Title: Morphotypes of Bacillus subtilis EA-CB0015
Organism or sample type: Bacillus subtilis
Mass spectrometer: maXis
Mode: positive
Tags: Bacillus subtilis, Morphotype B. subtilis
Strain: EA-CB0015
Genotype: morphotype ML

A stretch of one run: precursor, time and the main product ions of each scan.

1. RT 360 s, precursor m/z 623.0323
623.033 <1000> 540.006 <978> 477.988 <371> 558.018 <319> 393.970 <240> 475.995 <225> 455.988 <176> 415.972 <159> 413.977 <142> 541.012 <133> 331.953 <118> 351.959 <95> 457.985 <67> 289.941 <60>

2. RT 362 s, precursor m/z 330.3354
330.334 <1000> 312.323 <150> 106.090 <40> 313.326 <28> 286.310 <17> 102.096 <14>

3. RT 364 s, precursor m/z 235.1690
179.107 <1000> 235.169 <796> 180.106 <152> 123.044 <103> 109.070 <71> 219.085 <66> 135.083 <62> 149.100 <62> 163.072 <58> 177.173 <58> 203.941 <58> 215.070 <56> 151.037 <54> 153.088 <53>

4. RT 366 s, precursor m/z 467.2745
155.012 <1000> 313.271 <787> 314.273 <191> 98.988 <156> 95.087 <70> 109.107 <67> 136.999 <60> 193.025 <57> 239.230 <51> 229.049 <51> 123.122 <36> 257.253 <36> 221.227 <36> 315.277 <32>

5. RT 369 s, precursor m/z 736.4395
226.119 <1000> 115.090 <547> 426.324 <451> 102.060 <326> 296.296 <237> 198.123 <212> 231.099 <210> 327.167 <207> 398.331 <192> 575.314 <188> 227.120 <185> 309.155 <171> 330.178 <103> 187.144 <99>

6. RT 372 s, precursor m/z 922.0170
922.015 <1000> 644.010 <254> 790.005 <75> 645.014 <58> 566.977 <51> 815.528 <40> 789.972 <39> 583.347 <38> 622.021 <37> 529.255 <37> 242.038 <34> 255.133 <34>

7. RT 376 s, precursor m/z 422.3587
422.356 <1000> 156.077 <77> 241.269 <56> 331.184 <55> 170.052 <54> 146.977 <50> 326.894 <50> 190.012 <46> 222.052 <45> 199.037 <44> 408.490 <42> 344.184 <41> 237.033 <39> 300.124 <39>

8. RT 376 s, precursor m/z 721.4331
226.118 <1000> 396.310 <604> 115.091 <503> 102.061 <301> 227.120 <271> 198.122 <240> 575.316 <218> 327.163 <201> 374.228 <181> 169.132 <157> 203.101 <150> 390.194 <149> 103.058 <130> 310.148 <128>

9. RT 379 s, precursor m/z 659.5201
106.054 <1000> 330.263 <281> 225.222 <124> 331.267 <115> 312.253 <84> 109.108 <75> 256.268 <61> 151.151 <51> 369.404 <44> 310.300 <43> 529.361 <42> 107.058 <40> 95.094 <38> 151.092 <38>

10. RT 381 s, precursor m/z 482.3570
115.090 <1000> 102.059 <300> 226.118 <117> 327.281 <68> 97.082 <53> 155.016 <51> 313.271 <38> 116.095 <35> 208.108 <29> 368.274 <26> 98.986 <20>

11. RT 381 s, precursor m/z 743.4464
226.119 <1000> 115.090 <348> 102.059 <276> 327.170 <250> 440.341 <241> 227.118 <178> 412.341 <152> 310.309 <128> 133.087 <123> 198.124 <116> 559.300 <104> 187.147 <96> 309.154 <96> 293.286 <91>

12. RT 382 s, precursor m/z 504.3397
504.339 <1000> 137.070 <200> 328.287 <36> 148.123 <35> 237.085 <30> 375.182 <30> 502.381 <30> 133.106 <29> 228.961 <28> 250.085 <28> 377.144 <28> 163.078 <27> 371.091 <27> 105.073 <26>
